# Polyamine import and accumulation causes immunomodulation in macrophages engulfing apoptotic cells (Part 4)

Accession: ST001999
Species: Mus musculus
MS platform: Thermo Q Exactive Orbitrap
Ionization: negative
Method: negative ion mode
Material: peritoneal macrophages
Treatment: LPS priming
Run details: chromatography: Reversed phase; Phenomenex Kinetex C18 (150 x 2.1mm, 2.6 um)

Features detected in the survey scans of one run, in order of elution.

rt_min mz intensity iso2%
0.57 954.836 3.6e4 -
0.57 305.062 2.8e4 -
0.57 744.759 1.4e5 -
0.57 259.022 8.1e4 -
0.57 312.859 8.1e4 -
0.57 276.838 6.5e4 -
0.57 742.918 6.4e4 -
0.57 188.858 5.1e4 -
0.57 178.943 4.3e4 -
0.57 157.870 3.1e4 -
0.57 88.039 3.0e4 -
0.58 548.805 1.3e5 -
0.58 387.044 1.2e5 -
0.58 820.754 1.1e5 -
0.58 229.011 1.1e5 -
0.58 145.049 9.1e4 -
0.58 842.735 8.1e4 -
0.58 115.002 6.5e4 -
0.58 956.675 5.1e4 -
0.58 858.700 4.6e4 -
0.58 940.710 3.9e4 -
0.58 238.904 3.8e4 -
0.58 187.071 3.7e4 -
0.58 69.423 3.5e4 -
0.58 156.990 3.3e4 -
0.58 738.910 6.8e4 -
0.58 266.967 6.6e4 -
0.58 918.729 5.1e4 -
0.58 166.061 4.6e4 -
0.58 528.827 4.5e4 -
0.58 79.964 4.3e4 -
0.59 642.928 1.1e5 -
0.59 449.974 1.1e5 -
0.59 142.974 1.0e5 -
0.59 145.013 3.2e4 -
0.60 684.830 1.3e5 -
0.60 126.029 7.0e4 -
0.60 626.803 5.4e4 -
0.60 222.938 5.2e4 -
0.60 169.833 5.1e4 -
0.60 782.806 4.7e4 -
0.60 154.974 4.0e4 -
0.60 163.061 2.4e4 -
0.60 567.829 2.4e4 -
0.60 706.812 1.3e5 -
0.60 254.913 8.4e4 -
0.60 414.886 8.0e4 -
0.60 662.914 6.8e4 -
0.60 804.788 6.4e4 -
0.60 334.879 6.2e4 -
0.60 164.045 5.1e4 -
0.60 150.030 5.0e4 -
0.60 210.962 3.7e4 -
0.61 630.817 1.1e5 -
0.61 138.029 1.0e5 -
0.61 392.904 8.9e4 -
0.61 80.962 8.9e4 -
0.61 165.006 8.8e4 -
0.61 172.027 8.3e4 -
0.61 106.013 7.8e4 -
0.61 112.003 6.3e4 -
0.61 728.793 5.5e4 -
0.61 296.894 5.3e4 -
0.61 179.022 4.7e4 -
0.61 512.822 4.3e4 -
0.61 505.986 4.0e4 -
0.61 324.093 3.4e4 -
0.61 118.040 2.6e4 -
0.61 152.045 1.4e5 -
0.61 426.022 1.3e5 -
0.61 131.000 9.6e4 -
0.61 161.011 9.5e4 -
0.61 192.022 9.1e4 -
0.61 149.011 8.5e4 -
0.61 159.964 7.4e4 -
0.61 316.909 7.3e4 -
0.61 170.892 5.4e4 -
0.61 182.056 3.1e4 -
0.62 210.863 1.5e5 -
0.62 129.029 1.5e5 -
0.62 248.979 1.4e5 -
0.62 178.893 1.3e5 -
0.62 328.483 1.2e5 -
0.62 330.481 1.2e5 -
0.62 254.902 1.2e5 -
0.62 301.982 1.1e5 -
0.62 329.482 1.1e5 -
0.62 178.883 1.0e5 -
0.62 165.039 1.0e5 -
0.62 188.865 1.0e5 -
0.62 127.872 9.9e4 -
0.62 252.892 9.4e4 -
0.62 356.982 8.1e4 -
0.62 91.989 4.9e4 -
0.62 139.013 3.9e4 -
0.62 91.965 1.1e5 -
0.62 80.915 1.1e5 -
0.62 192.888 8.9e4 -
0.62 153.867 8.6e4 -
0.62 107.984 5.8e4 -
0.63 306.076 1.1e5 -
0.64 186.956 1.5e5 -
0.64 247.022 1.2e5 -
0.64 76.957 1.2e5 -
0.64 260.910 9.9e4 -
0.64 350.945 1.6e5 -
0.64 126.995 1.3e5 -
0.64 297.036 1.2e5 -
0.64 386.943 9.9e4 -
0.64 468.945 9.6e4 -
0.64 550.949 9.4e4 -
0.64 446.964 9.2e4 -
0.64 222.061 8.5e4 -
0.64 498.956 8.2e4 -
0.64 111.007 8.2e4 -
0.64 84.027 7.7e4 -
0.64 169.011 7.4e4 -
0.64 332.995 7.3e4 -
0.64 528.966 7.0e4 -
0.64 511.017 5.7e4 -
0.64 429.013 5.4e4 -
0.65 201.037 1.3e5 -
0.65 84.950 1.0e5 -
0.65 83.012 9.5e4 -
0.65 247.043 4.5e4 -
0.66 205.052 6.6e4 -
0.66 94.979 1.6e5 -
0.66 114.055 1.1e5 -
0.66 618.936 6.3e4 -
0.66 536.933 5.7e4 -
0.66 454.930 5.3e4 -
0.66 120.034 4.7e4 -
0.67 116.070 1.6e5 -
0.67 130.086 1.6e5 -
0.67 121.030 1.3e5 -
0.67 137.023 4.1e4 -
0.67 130.943 1.5e5 -
0.67 303.005 6.7e4 -
0.67 108.005 6.5e4 -
0.67 714.954 5.5e4 -
0.67 171.102 4.4e4 -
0.67 114.935 3.9e4 -
0.67 678.968 3.8e4 -
0.67 635.015 3.8e4 -
0.67 734.929 3.3e4 -
0.67 155.031 3.2e4 -
0.67 864.944 3.2e4 -
0.67 267.021 2.8e4 -
0.68 398.987 1.5e5 -
0.68 314.968 1.3e5 -
0.68 234.981 1.1e5 -
0.68 532.982 1.0e5 -
0.68 360.989 8.4e4 -
0.68 450.980 8.4e4 -
0.68 464.959 8.3e4 -
0.68 600.970 7.8e4 -
0.68 82.002 7.6e4 -
0.68 436.963 7.3e4 -
0.68 680.957 6.9e4 -
0.68 128.979 6.0e4 -
0.68 299.098 5.9e4 -
0.68 286.973 5.8e4 -
0.68 354.961 5.4e4 -
0.68 171.047 4.8e4 -
0.68 292.002 4.8e4 -
0.68 637.966 4.5e4 -
0.68 567.027 4.4e4 -
0.68 385.008 4.4e4 -
0.68 485.023 4.4e4 -
0.68 816.932 4.2e4 -
0.68 796.955 3.8e4 -
0.68 538.996 3.1e4 -
0.68 288.989 2.9e4 -
0.68 185.017 1.6e5 -
0.68 316.984 1.6e5 -
0.68 806.986 1.5e5 -
0.68 821.002 1.4e5 -
0.68 690.991 9.2e4 -
0.68 480.990 8.3e4 -
0.68 100.984 8.3e4 -
0.68 368.976 7.6e4 -
0.68 666.942 7.6e4 -
0.68 518.967 7.5e4 -
0.68 682.973 7.5e4 -
0.68 204.970 7.3e4 -
0.68 696.988 6.2e4 -
0.68 748.944 5.9e4 -
0.68 654.962 5.8e4 -
0.68 661.969 5.8e4 -
0.68 221.121 5.7e4 -
0.68 579.965 5.4e4 -
0.68 109.985 5.3e4 -
0.68 428.976 5.3e4 -
0.68 844.962 5.0e4 -
0.68 161.099 4.9e4 -
0.68 743.971 3.6e4 -
0.68 524.995 3.3e4 -
0.68 300.953 3.2e4 -
0.68 494.948 2.9e4 -
0.68 593.020 2.8e4 -
